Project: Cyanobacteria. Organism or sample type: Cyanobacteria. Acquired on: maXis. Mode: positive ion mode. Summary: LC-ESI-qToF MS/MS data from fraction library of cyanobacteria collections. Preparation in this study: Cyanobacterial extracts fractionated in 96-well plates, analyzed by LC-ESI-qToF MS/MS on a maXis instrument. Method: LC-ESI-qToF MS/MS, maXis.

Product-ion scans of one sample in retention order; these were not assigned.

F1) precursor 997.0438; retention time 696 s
peaks <- data.frame(mz = c(209.849, 487.039, 604.805, 620.831, 860.875, 861.879, 862.532, 863.890, 928.811, 929.807, 950.783, 992.869, 994.857, 994.974),
  intensity = c(117, 111, 156, 124, 1000, 878, 130, 113, 186, 113, 126, 150, 137, 126))

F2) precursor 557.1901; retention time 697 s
peaks <- data.frame(mz = c(152.970, 230.055, 259.119, 279.095, 280.095, 281.110, 284.087, 518.337, 553.694, 554.180, 555.143, 555.212, 555.229, 555.647),
  intensity = c(192, 192, 179, 1000, 354, 168, 189, 206, 375, 292, 354, 285, 701, 172))

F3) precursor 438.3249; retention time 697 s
peaks <- data.frame(mz = c(192.796, 211.230, 214.177, 242.196, 268.204, 286.197, 307.112, 349.209, 371.028, 378.055, 379.046, 409.152, 417.985, 435.183),
  intensity = c(833, 740, 926, 1000, 722, 666, 740, 740, 833, 703, 722, 814, 722, 796))

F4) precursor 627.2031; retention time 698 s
peaks <- data.frame(mz = c(209.009, 275.065, 311.181, 333.083, 340.241, 357.115, 373.105, 375.120, 624.164, 624.227, 624.413, 625.184, 625.233, 625.299),
  intensity = c(263, 301, 502, 273, 292, 555, 306, 680, 325, 282, 469, 469, 1000, 670))

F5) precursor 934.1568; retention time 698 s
peaks <- data.frame(mz = c(414.079, 575.058, 576.066, 577.056, 583.047, 660.068, 661.071, 662.067, 862.173, 863.174, 864.166, 929.131, 930.141, 931.356),
  intensity = c(278, 847, 435, 319, 252, 278, 1000, 676, 568, 455, 281, 328, 301, 339))

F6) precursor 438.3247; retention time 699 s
peaks <- data.frame(mz = c(139.062, 184.899, 236.030, 241.809, 329.336, 355.221, 371.037, 377.765, 399.072, 421.262, 426.694, 435.208, 435.282, 436.067),
  intensity = c(529, 735, 588, 706, 603, 559, 1000, 750, 618, 691, 588, 588, 559, 721))

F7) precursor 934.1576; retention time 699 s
peaks <- data.frame(mz = c(515.064, 548.087, 575.069, 576.064, 656.052, 657.047, 660.059, 661.067, 662.069, 861.168, 862.177, 863.183, 930.139, 932.152),
  intensity = c(344, 214, 458, 197, 189, 179, 369, 1000, 259, 219, 367, 376, 411, 199))

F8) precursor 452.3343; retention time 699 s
peaks <- data.frame(mz = c(161.057, 165.069, 216.845, 228.191, 252.020, 413.134, 413.983, 449.129, 449.194),
  intensity = c(816, 939, 735, 1000, 796, 878, 919, 775, 816))

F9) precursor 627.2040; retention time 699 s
peaks <- data.frame(mz = c(131.053, 148.997, 311.097, 312.211, 313.122, 315.125, 335.142, 340.236, 359.126, 375.116, 506.160, 624.441, 625.237, 625.308),
  intensity = c(456, 314, 290, 302, 284, 278, 349, 545, 456, 1000, 308, 331, 716, 675))

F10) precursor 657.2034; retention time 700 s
peaks <- data.frame(mz = c(127.066, 249.061, 264.180, 279.099, 333.089, 375.124, 399.111, 488.175, 597.240, 638.379, 653.249, 654.251, 655.163, 655.261),
  intensity = c(242, 541, 312, 396, 325, 416, 275, 246, 291, 237, 254, 262, 362, 1000))

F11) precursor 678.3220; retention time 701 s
peaks <- data.frame(mz = c(93.052, 111.080, 264.180, 265.157, 282.181, 300.185, 366.249, 628.385, 645.785, 664.388, 674.289, 675.244, 675.406, 676.257),
  intensity = c(288, 315, 1000, 288, 617, 375, 227, 254, 250, 777, 258, 512, 284, 284))

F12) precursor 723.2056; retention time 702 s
peaks <- data.frame(mz = c(285.139, 397.121, 466.362, 469.102, 495.121, 523.151, 685.193, 686.189, 719.576, 720.275, 720.508, 720.579, 721.224, 721.310),
  intensity = c(246, 259, 227, 436, 389, 252, 1000, 252, 243, 218, 218, 365, 586, 452))
